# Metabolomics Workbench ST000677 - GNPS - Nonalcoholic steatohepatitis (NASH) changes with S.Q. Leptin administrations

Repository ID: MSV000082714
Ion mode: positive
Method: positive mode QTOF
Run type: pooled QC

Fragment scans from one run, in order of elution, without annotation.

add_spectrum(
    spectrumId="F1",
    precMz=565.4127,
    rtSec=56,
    mzs=np.array([565.4103, 509.2172, 556.8981, 59.0628, 505.3210, 159.1374, 563.4769, 451.1649, 147.1023, 191.1273]),
    intensities=np.array([1000, 306, 228, 147, 64, 45, 35, 34, 32, 31])
)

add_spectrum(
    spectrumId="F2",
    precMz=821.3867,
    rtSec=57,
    mzs=np.array([437.1921, 407.1831, 821.3813, 453.1653, 804.5825, 479.2405, 423.1652, 159.1360]),
    intensities=np.array([1000, 864, 633, 80, 69, 61, 32, 31])
)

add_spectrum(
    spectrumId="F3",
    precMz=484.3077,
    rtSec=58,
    mzs=np.array([484.3065, 467.3610, 431.3515, 88.1130, 449.3614, 403.3580, 413.3434, 389.3418, 173.1538, 59.0522]),
    intensities=np.array([1000, 892, 503, 460, 419, 311, 289, 94, 80, 54])
)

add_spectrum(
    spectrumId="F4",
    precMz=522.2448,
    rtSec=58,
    mzs=np.array([449.1487, 505.2213, 522.2455, 393.0863, 513.3712, 337.0251, 385.1604, 105.0704, 265.1069, 260.9941]),
    intensities=np.array([1000, 512, 496, 322, 98, 87, 84, 69, 67, 38])
)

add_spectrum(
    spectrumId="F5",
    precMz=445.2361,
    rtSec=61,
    mzs=np.array([445.2371, 428.2166, 59.0632, 119.0886, 364.3345, 120.0916, 392.3163, 202.9637, 392.3404, 344.1319]),
    intensities=np.array([1000, 192, 135, 51, 32, 24, 18, 18, 17, 16])
)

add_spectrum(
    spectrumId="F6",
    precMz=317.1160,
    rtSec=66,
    mzs=np.array([317.1129, 282.2502, 300.2578, 264.2359, 256.9678, 281.2409, 281.2556, 299.2541, 141.1281, 150.1340]),
    intensities=np.array([1000, 601, 331, 107, 84, 57, 41, 35, 32, 24])
)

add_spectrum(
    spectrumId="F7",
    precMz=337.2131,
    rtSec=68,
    mzs=np.array([337.2135, 59.0631, 133.0654, 187.1107, 279.0963, 216.9449, 159.1172, 256.9671]),
    intensities=np.array([1000, 490, 94, 66, 62, 42, 21, 19])
)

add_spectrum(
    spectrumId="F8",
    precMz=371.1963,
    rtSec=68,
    mzs=np.array([371.1950, 59.0615, 185.1305, 268.9720, 268.2660, 157.1022, 129.0503, 173.1338, 275.2643, 119.0863]),
    intensities=np.array([1000, 839, 92, 90, 72, 64, 53, 38, 37, 33])
)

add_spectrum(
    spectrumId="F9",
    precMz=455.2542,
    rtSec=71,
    mzs=np.array([455.2540, 59.0627, 446.8344, 401.3369, 419.3528, 391.3644, 437.3578, 119.0876, 319.2589, 377.3386]),
    intensities=np.array([1000, 482, 81, 53, 48, 38, 37, 37, 20, 17])
)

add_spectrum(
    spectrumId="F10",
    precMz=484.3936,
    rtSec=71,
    mzs=np.array([467.3682, 484.3896, 431.3496, 449.3604, 403.3558, 413.3384, 421.3698, 88.1108, 389.3444, 327.1994]),
    intensities=np.array([1000, 799, 542, 515, 348, 313, 214, 90, 76, 57])
)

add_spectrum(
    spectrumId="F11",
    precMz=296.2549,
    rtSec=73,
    mzs=np.array([149.0233, 279.1579, 205.0851, 296.2555]),
    intensities=np.array([1000, 260, 193, 72])
)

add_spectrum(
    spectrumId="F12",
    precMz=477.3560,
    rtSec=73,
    mzs=np.array([477.3566, 468.8402, 419.1864, 441.3677, 459.3861, 147.1010, 159.1367, 59.0501, 205.1401, 436.2780]),
    intensities=np.array([1000, 100, 51, 51, 44, 22, 19, 19, 18, 16])
)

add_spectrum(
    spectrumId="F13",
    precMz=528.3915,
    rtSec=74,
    mzs=np.array([528.3953, 511.4003, 493.3907, 475.3832, 519.8773, 279.2318, 349.3066, 387.2873, 386.2770, 457.3749]),
    intensities=np.array([1000, 381, 325, 203, 173, 55, 46, 46, 40, 39])
)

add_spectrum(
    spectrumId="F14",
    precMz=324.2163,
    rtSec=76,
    mzs=np.array([324.2180, 279.1585, 149.0238, 205.0883, 289.2022, 307.2253, 279.0905, 289.2257, 307.2646, 201.0462]),
    intensities=np.array([1000, 561, 545, 275, 122, 110, 70, 51, 31, 25])
)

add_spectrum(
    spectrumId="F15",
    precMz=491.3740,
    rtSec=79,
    mzs=np.array([491.3673, 431.1747, 473.3656, 184.0725, 455.3486, 375.1092, 349.2453, 223.0475, 377.2725, 375.3331]),
    intensities=np.array([1000, 327, 253, 209, 86, 73, 49, 45, 42, 41])
)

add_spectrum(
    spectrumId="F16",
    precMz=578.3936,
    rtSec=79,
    mzs=np.array([520.3409, 578.3942, 184.0726, 502.3320]),
    intensities=np.array([1000, 159, 120, 59])
)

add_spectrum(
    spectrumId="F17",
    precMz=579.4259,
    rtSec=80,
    mzs=np.array([521.3434, 520.3378, 301.1416, 184.0728, 503.3327]),
    intensities=np.array([1000, 126, 121, 103, 48])
)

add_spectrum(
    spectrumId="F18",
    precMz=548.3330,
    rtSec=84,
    mzs=np.array([548.3339, 184.0726, 505.2342, 487.2259, 531.1898, 475.1306, 185.0769, 531.3882, 186.0762, 445.2322]),
    intensities=np.array([1000, 299, 125, 38, 35, 24, 14, 11, 11, 10])
)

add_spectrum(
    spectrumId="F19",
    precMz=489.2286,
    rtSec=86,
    mzs=np.array([489.2252, 59.0624, 369.1659, 105.0694, 472.2675, 392.3381, 431.1738, 416.2046, 321.2379, 471.3381]),
    intensities=np.array([1000, 206, 52, 30, 26, 26, 25, 25, 18, 17])
)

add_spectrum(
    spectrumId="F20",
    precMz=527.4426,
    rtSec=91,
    mzs=np.array([527.4398, 59.0624, 468.2854, 426.1421, 492.3760, 467.3021, 486.3015, 104.1059, 467.1497, 492.3991]),
    intensities=np.array([1000, 177, 36, 21, 18, 15, 14, 13, 10, 9])
)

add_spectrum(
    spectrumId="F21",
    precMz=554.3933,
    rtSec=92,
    mzs=np.array([496.3405, 184.0727, 554.3907, 478.3253]),
    intensities=np.array([1000, 264, 219, 44])
)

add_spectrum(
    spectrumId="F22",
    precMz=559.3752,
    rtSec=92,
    mzs=np.array([542.2124, 500.2230, 542.4495, 524.4343, 486.1532, 488.4252, 499.2914, 393.3507, 353.1841, 374.2373]),
    intensities=np.array([1000, 275, 247, 214, 138, 108, 101, 79, 75, 74])
)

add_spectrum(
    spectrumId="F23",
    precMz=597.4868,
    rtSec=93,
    mzs=np.array([597.4803, 496.3373, 59.0625, 497.3459, 319.1133, 184.0716, 535.2979, 319.2235, 535.2678, 537.2881]),
    intensities=np.array([1000, 129, 102, 33, 30, 24, 21, 14, 13, 12])
)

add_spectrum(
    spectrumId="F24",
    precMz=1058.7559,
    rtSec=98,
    mzs=np.array([1058.7461, 518.3204, 519.3258, 520.3260, 459.2530]),
    intensities=np.array([1000, 746, 208, 89, 26])
)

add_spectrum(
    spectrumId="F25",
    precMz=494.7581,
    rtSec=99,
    mzs=np.array([476.3817, 477.2244, 184.0713, 435.1617, 229.0043, 458.3703, 478.3347, 476.3117, 477.2044, 459.3574]),
    intensities=np.array([1000, 903, 847, 747, 671, 575, 392, 391, 377, 320])
)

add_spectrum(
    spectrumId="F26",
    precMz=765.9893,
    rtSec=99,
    mzs=np.array([518.3214, 765.9898, 459.2487, 519.3217]),
    intensities=np.array([1000, 270, 175, 50])
)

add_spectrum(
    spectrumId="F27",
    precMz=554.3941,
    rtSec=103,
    mzs=np.array([496.3391, 554.3928, 184.0729, 478.3283]),
    intensities=np.array([1000, 143, 118, 82])
)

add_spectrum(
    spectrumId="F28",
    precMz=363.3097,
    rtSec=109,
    mzs=np.array([195.1230, 281.1761, 303.2166, 251.0471, 133.0870, 89.0620, 310.2466, 322.2443, 242.9810, 346.2667]),
    intensities=np.array([1000, 344, 303, 265, 222, 180, 97, 87, 65, 64])
)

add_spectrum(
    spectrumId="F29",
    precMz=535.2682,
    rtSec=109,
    mzs=np.array([518.2626, 59.0622, 255.1564, 476.2311, 119.0841, 517.3802, 339.2526, 518.3962, 104.1074, 500.3811]),
    intensities=np.array([1000, 620, 388, 365, 201, 161, 147, 139, 111, 90])
)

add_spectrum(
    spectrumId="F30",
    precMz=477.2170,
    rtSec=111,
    mzs=np.array([435.1716, 477.2132, 229.0018, 183.0401, 379.1086, 165.0296, 117.0112, 147.0206, 417.1678]),
    intensities=np.array([1000, 997, 532, 219, 136, 106, 48, 45, 36])
)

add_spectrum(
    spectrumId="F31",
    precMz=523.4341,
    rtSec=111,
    mzs=np.array([184.0733, 505.3495, 185.0762, 104.1075, 521.6987, 105.1107, 340.2932, 124.9993, 86.0970, 446.2740]),
    intensities=np.array([1000, 655, 307, 234, 66, 62, 59, 59, 38, 30])
)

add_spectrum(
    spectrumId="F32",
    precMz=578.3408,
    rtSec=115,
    mzs=np.array([578.3389, 88.1127, 520.3446, 560.4676, 435.1680, 518.2507, 457.2104, 518.2700, 165.1257, 184.0756]),
    intensities=np.array([1000, 185, 167, 77, 77, 68, 66, 42, 41, 36])
)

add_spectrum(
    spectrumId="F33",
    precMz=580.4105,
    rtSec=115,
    mzs=np.array([522.3557, 580.4090, 184.0718, 301.1421, 302.1426, 504.3419]),
    intensities=np.array([1000, 343, 103, 79, 73, 47])
)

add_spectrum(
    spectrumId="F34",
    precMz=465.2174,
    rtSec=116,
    mzs=np.array([235.1483, 331.1468, 448.3527, 259.0134, 220.1221, 237.1650, 465.2212, 281.1090, 213.0535, 412.3314]),
    intensities=np.array([1000, 652, 485, 349, 250, 246, 221, 199, 189, 155])
)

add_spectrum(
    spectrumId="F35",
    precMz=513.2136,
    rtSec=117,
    mzs=np.array([457.1527, 513.2157]),
    intensities=np.array([1000, 442])
)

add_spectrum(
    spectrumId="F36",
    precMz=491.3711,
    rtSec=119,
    mzs=np.array([435.1703, 229.0023, 491.3704, 183.0410, 379.1077, 165.0305, 147.0198, 117.0103, 211.1310]),
    intensities=np.array([1000, 360, 266, 127, 77, 66, 37, 34, 33])
)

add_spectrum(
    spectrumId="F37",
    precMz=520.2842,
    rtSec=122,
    mzs=np.array([503.2544, 447.1927, 313.1215, 184.0716, 502.4003, 461.2445, 369.1872, 460.2449]),
    intensities=np.array([1000, 356, 186, 137, 46, 32, 31, 30])
)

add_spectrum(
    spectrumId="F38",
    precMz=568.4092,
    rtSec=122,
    mzs=np.array([510.3555, 568.4086, 184.0734, 492.3451]),
    intensities=np.array([1000, 141, 103, 67])
)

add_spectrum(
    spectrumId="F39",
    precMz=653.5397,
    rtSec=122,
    mzs=np.array([653.5486, 59.0628, 549.2919, 533.3361, 532.3542, 123.0876, 510.3510, 617.3331, 597.2855, 595.3243]),
    intensities=np.array([1000, 92, 40, 27, 23, 23, 19, 17, 17, 17])
)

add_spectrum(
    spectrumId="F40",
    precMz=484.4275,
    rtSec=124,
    mzs=np.array([285.1811, 284.1782, 467.3830, 283.1732, 89.0599, 133.0845, 431.3535, 449.3632, 134.0887, 178.1145]),
    intensities=np.array([1000, 831, 739, 475, 216, 211, 197, 167, 115, 105])
)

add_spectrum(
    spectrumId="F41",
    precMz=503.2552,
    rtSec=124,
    mzs=np.array([503.2565, 447.1937, 313.1213, 444.2661, 257.0533, 467.3868, 501.7412, 227.0460, 83.0506, 283.1133]),
    intensities=np.array([1000, 545, 405, 51, 48, 47, 46, 45, 43, 39])
)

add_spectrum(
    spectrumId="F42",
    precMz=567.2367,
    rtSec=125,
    mzs=np.array([567.2400, 59.0625, 549.4455, 526.2555, 550.4577, 507.2691, 319.1905, 549.4677, 532.4664, 532.4335]),
    intensities=np.array([1000, 138, 39, 30, 30, 21, 18, 16, 15, 13])
)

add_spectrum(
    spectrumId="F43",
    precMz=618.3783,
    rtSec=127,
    mzs=np.array([618.3773, 88.1130, 531.2710, 616.4094]),
    intensities=np.array([1000, 329, 34, 11])
)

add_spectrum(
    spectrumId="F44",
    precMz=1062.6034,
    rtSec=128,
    mzs=np.array([532.3353, 1062.6072, 554.2580, 473.2646]),
    intensities=np.array([1000, 472, 41, 40])
)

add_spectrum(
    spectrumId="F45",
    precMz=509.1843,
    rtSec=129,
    mzs=np.array([509.1867, 453.1215, 492.2234, 223.0494, 380.0994, 321.0279, 184.0718, 379.1003, 104.1083, 436.1643]),
    intensities=np.array([1000, 174, 143, 84, 67, 53, 49, 38, 37, 34])
)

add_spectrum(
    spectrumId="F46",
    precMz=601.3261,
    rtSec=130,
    mzs=np.array([601.3300, 71.0619, 345.2157, 541.3594, 119.0847, 345.2011, 583.3638, 565.4044, 560.3849, 541.3216]),
    intensities=np.array([1000, 125, 18, 15, 13, 13, 9, 9, 9, 9])
)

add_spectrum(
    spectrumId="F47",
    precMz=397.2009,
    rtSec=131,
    mzs=np.array([397.2033, 119.0859, 296.1973, 295.1938, 263.1292, 356.2185, 135.0795, 133.0638, 337.2303, 379.2732]),
    intensities=np.array([1000, 454, 446, 123, 118, 98, 54, 50, 44, 44])
)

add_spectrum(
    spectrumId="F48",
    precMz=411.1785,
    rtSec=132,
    mzs=np.array([411.1827, 133.0652, 310.1704, 351.2288, 327.0757, 351.2025, 308.1615, 261.1082, 296.1875, 277.1070]),
    intensities=np.array([1000, 446, 407, 229, 117, 79, 72, 63, 59, 54])
)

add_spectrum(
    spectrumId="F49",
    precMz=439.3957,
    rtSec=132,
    mzs=np.array([239.1474, 422.3554, 240.1509, 133.0854, 89.0603, 134.0886, 177.1098, 178.1155, 421.3640, 90.0647]),
    intensities=np.array([1000, 900, 862, 273, 186, 89, 70, 50, 49, 45])
)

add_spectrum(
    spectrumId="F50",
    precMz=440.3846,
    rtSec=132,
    mzs=np.array([440.3805, 423.3595, 240.1532, 405.3387, 241.1539, 279.2202, 239.1489, 133.0878, 387.3371, 89.0594]),
    intensities=np.array([1000, 387, 215, 177, 164, 157, 119, 94, 75, 59])
)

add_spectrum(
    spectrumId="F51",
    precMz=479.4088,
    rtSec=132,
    mzs=np.array([59.0630, 299.1866, 378.2039, 461.3796, 462.3712, 416.3569, 359.2180, 419.2137, 435.3066, 426.3394]),
    intensities=np.array([1000, 668, 510, 466, 389, 332, 257, 222, 151, 149])
)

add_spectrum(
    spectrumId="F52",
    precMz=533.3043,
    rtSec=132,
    mzs=np.array([119.0862, 474.2673, 120.0880, 133.0656, 399.2066, 413.1902, 237.1606, 398.2021, 134.0680, 309.1269]),
    intensities=np.array([1000, 660, 528, 194, 179, 126, 125, 101, 97, 86])
)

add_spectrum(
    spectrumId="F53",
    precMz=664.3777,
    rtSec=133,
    mzs=np.array([664.3876, 647.3566, 535.2333, 527.3062, 646.4921, 591.2874, 570.2453, 517.2266, 517.2059, 351.1721]),
    intensities=np.array([1000, 616, 166, 50, 40, 38, 37, 34, 33, 32])
)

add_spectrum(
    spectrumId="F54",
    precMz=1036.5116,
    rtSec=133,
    mzs=np.array([531.2748, 1036.5081, 548.3000, 397.1943, 411.1757, 119.0845, 307.1168]),
    intensities=np.array([1000, 649, 492, 52, 44, 42, 35])
)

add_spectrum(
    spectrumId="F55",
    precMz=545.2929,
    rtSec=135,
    mzs=np.array([545.2969, 486.2711, 487.2407, 59.0614, 527.3997, 492.4367, 485.2845, 485.3091, 485.2626, 527.4323]),
    intensities=np.array([1000, 125, 55, 51, 36, 31, 30, 29, 25, 24])
)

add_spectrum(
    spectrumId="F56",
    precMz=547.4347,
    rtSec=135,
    mzs=np.array([488.2836, 547.4297, 342.3095, 146.9812, 487.2838, 59.0626, 529.4246, 341.3028, 531.2786]),
    intensities=np.array([1000, 507, 297, 211, 203, 159, 116, 82, 59])
)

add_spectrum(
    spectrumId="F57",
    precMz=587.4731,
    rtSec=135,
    mzs=np.array([552.4738, 570.4893, 534.4579, 318.2703, 282.2491, 281.2456, 317.2672, 299.2581, 300.2624, 527.3052]),
    intensities=np.array([1000, 734, 656, 594, 573, 485, 475, 235, 226, 175])
)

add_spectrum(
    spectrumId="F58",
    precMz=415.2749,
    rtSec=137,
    mzs=np.array([295.1948, 355.2191, 119.0854, 313.2046]),
    intensities=np.array([1000, 245, 81, 55])
)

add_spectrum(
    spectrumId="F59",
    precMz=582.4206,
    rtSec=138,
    mzs=np.array([524.3702, 184.0721, 506.3567]),
    intensities=np.array([1000, 280, 30])
)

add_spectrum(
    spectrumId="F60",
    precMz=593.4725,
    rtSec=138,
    mzs=np.array([593.4738, 575.4639, 558.4591, 576.4703, 557.4568, 279.2302, 552.4352, 533.3455, 462.3656, 403.3550]),
    intensities=np.array([1000, 157, 127, 81, 45, 28, 28, 20, 18, 18])
)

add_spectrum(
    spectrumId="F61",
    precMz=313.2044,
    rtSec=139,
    mzs=np.array([295.1946, 149.0225, 91.0543, 205.0855]),
    intensities=np.array([1000, 466, 338, 103])
)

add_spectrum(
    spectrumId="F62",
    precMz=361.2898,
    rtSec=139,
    mzs=np.array([361.2907, 301.2109, 301.1436, 301.2381, 287.2531, 163.0728, 343.2692, 344.2717, 302.1572, 240.9870]),
    intensities=np.array([1000, 502, 119, 29, 28, 26, 25, 18, 17, 15])
)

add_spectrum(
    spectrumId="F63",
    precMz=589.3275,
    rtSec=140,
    mzs=np.array([589.3269, 59.0622, 311.2550, 531.2709, 572.4581]),
    intensities=np.array([1000, 152, 68, 11, 9])
)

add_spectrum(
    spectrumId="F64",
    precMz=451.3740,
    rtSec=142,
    mzs=np.array([415.3584, 451.3733, 433.3656, 173.0780, 392.2797, 59.0617, 434.1535, 392.2895, 291.2337, 419.3117]),
    intensities=np.array([1000, 790, 706, 381, 269, 187, 177, 168, 116, 104])
)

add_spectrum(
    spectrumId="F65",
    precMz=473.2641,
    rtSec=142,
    mzs=np.array([473.2641, 59.0623, 295.1982, 413.2687, 456.3537, 413.1568, 353.1656]),
    intensities=np.array([1000, 145, 38, 15, 12, 12, 11])
)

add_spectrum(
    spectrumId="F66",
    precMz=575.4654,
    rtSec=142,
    mzs=np.array([575.4664, 557.4530, 279.1596, 280.1654, 149.0227, 205.0843, 539.4489, 279.2317, 206.0882, 150.0251]),
    intensities=np.array([1000, 322, 147, 140, 115, 77, 61, 56, 48, 36])
)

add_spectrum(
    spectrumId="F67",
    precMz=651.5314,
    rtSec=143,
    mzs=np.array([651.5272, 184.0728, 59.0617, 185.0758, 615.4763, 562.3206, 279.1656, 593.4749, 649.4742, 648.0578]),
    intensities=np.array([1000, 195, 107, 47, 17, 16, 15, 14, 12, 12])
)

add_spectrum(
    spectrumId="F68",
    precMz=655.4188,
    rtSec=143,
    mzs=np.array([655.4229, 301.1412, 377.2652, 59.0622, 637.2631, 125.1105, 638.4875, 377.1240, 375.1873, 133.0820]),
    intensities=np.array([1000, 186, 185, 49, 33, 28, 26, 25, 20, 18])
)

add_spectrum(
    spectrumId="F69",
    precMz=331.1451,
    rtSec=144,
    mzs=np.array([331.1462, 220.1246, 235.1478, 314.1469, 205.1005, 251.1402, 149.0251, 236.1184, 91.0539, 313.1447]),
    intensities=np.array([1000, 715, 630, 180, 152, 102, 94, 55, 54, 53])
)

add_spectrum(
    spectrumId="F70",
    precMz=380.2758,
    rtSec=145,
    mzs=np.array([102.1292, 321.2103, 380.2788, 339.1841, 363.3020, 195.1207, 279.1640, 362.3171, 170.9979, 205.0823]),
    intensities=np.array([1000, 793, 461, 312, 91, 78, 67, 67, 66, 51])
)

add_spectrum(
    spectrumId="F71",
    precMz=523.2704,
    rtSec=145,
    mzs=np.array([523.2736, 403.2136, 505.4235, 487.4138, 184.0735, 59.0621, 505.3503, 469.4088, 463.1271, 463.2061]),
    intensities=np.array([1000, 378, 341, 133, 124, 109, 94, 54, 46, 46])
)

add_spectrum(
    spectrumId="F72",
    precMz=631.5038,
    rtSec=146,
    mzs=np.array([327.2264, 546.3530, 487.2826, 614.5065, 101.1090, 59.0633, 549.3671, 629.4305, 487.2938, 353.1965]),
    intensities=np.array([1000, 705, 194, 125, 104, 93, 92, 89, 80, 78])
)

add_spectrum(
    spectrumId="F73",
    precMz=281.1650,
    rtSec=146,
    mzs=np.array([151.0272, 150.0258, 149.0224, 281.1649, 207.0915, 206.0867, 205.0872, 122.0293, 121.0286]),
    intensities=np.array([1000, 844, 554, 309, 198, 79, 72, 45, 30])
)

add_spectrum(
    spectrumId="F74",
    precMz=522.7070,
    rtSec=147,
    mzs=np.array([184.0735, 504.3474, 504.3994, 504.4302, 505.4190, 104.1066, 403.2159, 486.4001, 468.3847, 505.4313]),
    intensities=np.array([1000, 386, 310, 226, 188, 156, 146, 128, 110, 82])
)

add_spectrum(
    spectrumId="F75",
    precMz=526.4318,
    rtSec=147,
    mzs=np.array([184.0723, 508.3667, 185.0754, 186.0762, 104.1073, 105.1103, 124.9995, 343.3132, 524.6985]),
    intensities=np.array([1000, 847, 478, 342, 246, 90, 54, 53, 53])
)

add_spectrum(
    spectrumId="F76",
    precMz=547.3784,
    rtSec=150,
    mzs=np.array([488.2845, 487.2806, 104.1077, 342.3100, 146.9816]),
    intensities=np.array([1000, 202, 99, 67, 47])
)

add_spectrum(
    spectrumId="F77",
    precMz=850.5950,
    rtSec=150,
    mzs=np.array([850.5917, 546.3533, 465.2364, 487.2799, 568.3358, 524.3741]),
    intensities=np.array([1000, 496, 127, 87, 64, 19])
)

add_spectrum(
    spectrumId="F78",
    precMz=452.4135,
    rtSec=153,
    mzs=np.array([239.1489, 435.3691, 133.0855, 89.0602, 177.1115, 195.1220]),
    intensities=np.array([1000, 489, 220, 128, 62, 31])
)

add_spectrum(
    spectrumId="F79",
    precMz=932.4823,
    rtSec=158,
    mzs=np.array([637.3062, 654.3334, 932.4887, 581.2426]),
    intensities=np.array([1000, 463, 133, 91])
)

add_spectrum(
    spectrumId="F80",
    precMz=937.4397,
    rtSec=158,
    mzs=np.array([937.4410, 659.2883, 301.1407]),
    intensities=np.array([1000, 905, 364])
)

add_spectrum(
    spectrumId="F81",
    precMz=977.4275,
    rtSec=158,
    mzs=np.array([977.4405, 659.2885, 660.2946]),
    intensities=np.array([1000, 927, 50])
)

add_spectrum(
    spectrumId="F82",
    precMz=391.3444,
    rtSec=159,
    mzs=np.array([149.0234, 391.3494, 167.0336, 195.1221, 279.1562, 113.1327, 71.0885]),
    intensities=np.array([1000, 266, 152, 105, 90, 38, 30])
)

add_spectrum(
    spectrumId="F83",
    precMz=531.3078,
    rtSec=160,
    mzs=np.array([119.0855, 397.2015, 133.0643, 411.1795, 263.1272, 307.1169, 235.1492, 243.1011]),
    intensities=np.array([1000, 240, 199, 182, 170, 113, 57, 47])
)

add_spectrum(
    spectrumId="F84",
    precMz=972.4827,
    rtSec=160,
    mzs=np.array([637.3055, 654.3314, 972.4813, 581.2419, 638.3073]),
    intensities=np.array([1000, 395, 329, 118, 67])
)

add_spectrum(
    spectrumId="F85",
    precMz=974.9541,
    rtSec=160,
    mzs=np.array([637.3058, 974.9599, 659.2856, 654.3292, 581.2410, 638.3096, 966.4429, 639.3115, 655.3342, 660.2892]),
    intensities=np.array([1000, 900, 723, 236, 112, 94, 54, 48, 34, 34])
)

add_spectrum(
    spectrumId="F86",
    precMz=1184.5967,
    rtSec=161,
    mzs=np.array([531.2737, 1184.5999, 548.2994, 637.3037, 397.2010, 654.3303]),
    intensities=np.array([1000, 591, 124, 90, 51, 34])
)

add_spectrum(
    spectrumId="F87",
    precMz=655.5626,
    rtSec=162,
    mzs=np.array([638.3098, 582.2471, 526.1846, 581.2433, 637.3075, 525.1805]),
    intensities=np.array([1000, 306, 98, 96, 46, 43])
)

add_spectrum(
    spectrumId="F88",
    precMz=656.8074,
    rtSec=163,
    mzs=np.array([639.3131, 637.3068, 583.2492, 581.2382, 656.8107, 640.3168, 582.2444, 654.3339, 527.1876, 526.1852]),
    intensities=np.array([1000, 516, 336, 185, 163, 93, 86, 80, 74, 41])
)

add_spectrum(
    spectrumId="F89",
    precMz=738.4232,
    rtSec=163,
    mzs=np.array([738.4192, 637.3031, 102.1278, 581.2443, 102.0907, 101.1069]),
    intensities=np.array([1000, 250, 170, 76, 25, 11])
)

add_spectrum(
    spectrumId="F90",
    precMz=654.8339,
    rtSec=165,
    mzs=np.array([637.3063, 581.2420, 638.3099, 525.1825, 582.2468, 393.0905, 337.0236]),
    intensities=np.array([1000, 418, 252, 98, 62, 34, 32])
)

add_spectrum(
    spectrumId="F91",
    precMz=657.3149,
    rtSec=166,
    mzs=np.array([640.3162, 584.2485, 616.1726, 583.2556, 527.1947, 639.3058, 638.2959, 526.1962, 528.2028]),
    intensities=np.array([1000, 275, 60, 56, 54, 52, 43, 41, 40])
)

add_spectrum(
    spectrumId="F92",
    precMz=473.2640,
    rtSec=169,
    mzs=np.array([473.2667, 59.0630, 455.3005, 413.2672, 413.1045, 399.2176, 315.2177, 155.1040, 288.1877]),
    intensities=np.array([1000, 165, 12, 11, 11, 11, 10, 7, 6])
)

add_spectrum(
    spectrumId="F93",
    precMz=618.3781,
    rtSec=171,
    mzs=np.array([618.3702, 88.1131, 531.2740, 337.2384, 340.2567, 338.2303, 339.2485, 616.5486, 382.1800]),
    intensities=np.array([1000, 275, 71, 58, 47, 45, 33, 18, 16])
)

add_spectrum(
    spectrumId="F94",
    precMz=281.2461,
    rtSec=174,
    mzs=np.array([151.0275, 150.0252, 149.0228, 207.0905, 281.2464, 206.0896, 263.2368, 205.0849, 121.0268, 122.0315]),
    intensities=np.array([1000, 949, 563, 167, 122, 69, 53, 51, 37, 36])
)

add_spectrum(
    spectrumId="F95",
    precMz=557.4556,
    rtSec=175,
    mzs=np.array([540.2580, 557.4595, 374.1014, 358.0688, 372.1021, 159.0794, 373.1020, 484.2032, 357.0688, 356.0727]),
    intensities=np.array([1000, 836, 193, 133, 116, 97, 96, 92, 63, 61])
)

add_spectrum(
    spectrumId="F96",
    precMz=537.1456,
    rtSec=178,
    mzs=np.array([477.2466, 371.0968, 355.0669, 481.1579, 211.0177, 477.2769, 223.0655, 403.2117, 212.9989, 215.0827]),
    intensities=np.array([1000, 819, 789, 768, 343, 315, 286, 248, 181, 172])
)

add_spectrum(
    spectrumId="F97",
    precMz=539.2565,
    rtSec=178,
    mzs=np.array([539.2526, 159.0784, 483.1903, 184.0692, 175.0150, 522.4288, 231.0763, 521.3712, 504.4089, 253.1233]),
    intensities=np.array([1000, 202, 90, 77, 59, 44, 43, 39, 31, 28])
)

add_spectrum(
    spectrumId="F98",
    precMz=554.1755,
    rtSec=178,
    mzs=np.array([371.1006, 355.0692, 554.1755, 223.0627, 281.0493, 266.9981, 537.1494, 207.0311, 297.0794, 519.1390]),
    intensities=np.array([1000, 642, 265, 247, 204, 161, 112, 74, 59, 51])
)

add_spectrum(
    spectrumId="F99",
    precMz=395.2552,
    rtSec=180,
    mzs=np.array([395.2548, 321.2109, 335.2296, 377.1527, 117.1040, 177.0606, 378.3103, 334.9823, 321.2578, 133.0831]),
    intensities=np.array([1000, 197, 66, 51, 46, 26, 25, 24, 12, 8])
)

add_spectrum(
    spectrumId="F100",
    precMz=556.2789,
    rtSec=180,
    mzs=np.array([373.0992, 357.0662, 539.2539, 371.1004, 372.0998, 355.0681, 539.1535, 356.0719, 223.0626, 283.0500]),
    intensities=np.array([1000, 706, 469, 344, 236, 210, 162, 156, 154, 150])
)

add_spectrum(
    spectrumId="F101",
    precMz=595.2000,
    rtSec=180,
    mzs=np.array([595.2010, 560.4740, 578.4886, 577.4824, 59.0624, 317.1078, 559.4622, 392.3597, 542.4818, 535.3748]),
    intensities=np.array([1000, 309, 216, 186, 181, 125, 122, 69, 61, 61])
)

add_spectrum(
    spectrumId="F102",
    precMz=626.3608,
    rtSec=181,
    mzs=np.array([626.3618, 433.3673, 609.3984, 88.1108, 591.4756, 566.3431, 591.5083, 609.5048, 167.0701, 609.4463]),
    intensities=np.array([1000, 417, 390, 143, 68, 53, 51, 48, 48, 31])
)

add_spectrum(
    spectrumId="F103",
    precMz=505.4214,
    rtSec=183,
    mzs=np.array([505.4212, 469.4028, 487.4268, 445.3926, 251.1936, 487.3939, 473.3532, 451.3821, 351.2018, 445.2752]),
    intensities=np.array([1000, 131, 97, 53, 33, 28, 27, 27, 24, 18])
)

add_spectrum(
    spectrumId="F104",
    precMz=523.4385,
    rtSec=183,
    mzs=np.array([523.4417, 506.4312, 505.4263, 469.4148, 487.4344, 488.4043, 469.3849, 470.4022, 505.4066, 184.0730]),
    intensities=np.array([1000, 626, 304, 178, 162, 133, 87, 86, 74, 73])
)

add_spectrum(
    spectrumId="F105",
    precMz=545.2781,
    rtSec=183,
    mzs=np.array([435.1690, 545.2791, 229.0025, 379.1080, 183.0421, 165.0295]),
    intensities=np.array([1000, 498, 325, 126, 110, 30])
)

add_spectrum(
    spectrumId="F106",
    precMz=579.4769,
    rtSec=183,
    mzs=np.array([301.1414, 561.4887, 543.4833]),
    intensities=np.array([1000, 214, 40])
)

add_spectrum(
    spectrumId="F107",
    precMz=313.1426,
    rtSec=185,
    mzs=np.array([149.0229, 91.0546, 313.1447, 205.0831, 296.1871, 239.0721, 212.1255]),
    intensities=np.array([1000, 996, 667, 414, 157, 114, 43])
)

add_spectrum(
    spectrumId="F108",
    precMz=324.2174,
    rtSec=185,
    mzs=np.array([324.2188, 149.0235, 279.1551, 205.0865, 289.1298, 201.0531]),
    intensities=np.array([1000, 616, 434, 227, 28, 24])
)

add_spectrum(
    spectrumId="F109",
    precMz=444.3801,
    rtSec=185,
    mzs=np.array([444.3789, 59.0617, 409.3693, 427.4001, 381.3822, 391.3474, 427.3783, 381.3562, 323.2196, 185.1177]),
    intensities=np.array([1000, 334, 126, 73, 64, 56, 45, 41, 41, 31])
)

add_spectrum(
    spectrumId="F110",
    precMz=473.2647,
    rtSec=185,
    mzs=np.array([473.2632, 59.0620, 88.1123, 413.2521, 420.3715, 301.1412, 57.0724]),
    intensities=np.array([1000, 143, 66, 19, 9, 8, 7])
)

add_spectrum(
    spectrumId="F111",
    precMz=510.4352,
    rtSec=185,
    mzs=np.array([510.4320, 493.4098, 184.0707, 283.1736, 133.0856, 299.3005, 104.1080, 177.1134, 492.3383, 492.3581]),
    intensities=np.array([1000, 576, 108, 66, 54, 37, 27, 27, 21, 21])
)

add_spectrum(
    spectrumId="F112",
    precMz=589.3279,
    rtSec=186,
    mzs=np.array([589.3278, 59.0625]),
    intensities=np.array([1000, 185])
)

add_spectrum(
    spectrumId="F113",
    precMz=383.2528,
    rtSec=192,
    mzs=np.array([323.2254, 383.2551, 301.1405, 341.2349]),
    intensities=np.array([1000, 914, 62, 44])
)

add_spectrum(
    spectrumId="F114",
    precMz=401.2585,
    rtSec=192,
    mzs=np.array([312.2993, 323.2231, 341.0917, 311.2953, 341.2256, 384.3098, 59.0623, 240.2324, 292.2791, 197.0719]),
    intensities=np.array([1000, 412, 282, 280, 92, 73, 60, 51, 42, 35])
)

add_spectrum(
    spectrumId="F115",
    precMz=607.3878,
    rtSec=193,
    mzs=np.array([301.1420, 323.2262, 329.2427, 431.3837, 165.0909, 590.4708, 572.4963, 323.2674, 547.3297, 341.2378]),
    intensities=np.array([1000, 926, 508, 230, 106, 62, 51, 46, 40, 39])
)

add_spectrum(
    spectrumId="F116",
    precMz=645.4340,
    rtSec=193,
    mzs=np.array([301.1396, 645.4390, 367.2830, 585.3968, 301.0732]),
    intensities=np.array([1000, 463, 154, 68, 43])
)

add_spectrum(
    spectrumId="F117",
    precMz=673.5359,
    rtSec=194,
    mzs=np.array([329.2425, 673.5361, 367.2812, 389.2629]),
    intensities=np.array([1000, 743, 186, 57])
)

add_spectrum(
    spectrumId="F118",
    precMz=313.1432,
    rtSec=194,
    mzs=np.array([149.0238, 313.1463, 91.0552, 205.0844, 263.2447, 271.2660, 141.0916, 239.0677, 295.1881, 281.2461]),
    intensities=np.array([1000, 784, 745, 341, 59, 52, 43, 38, 33, 33])
)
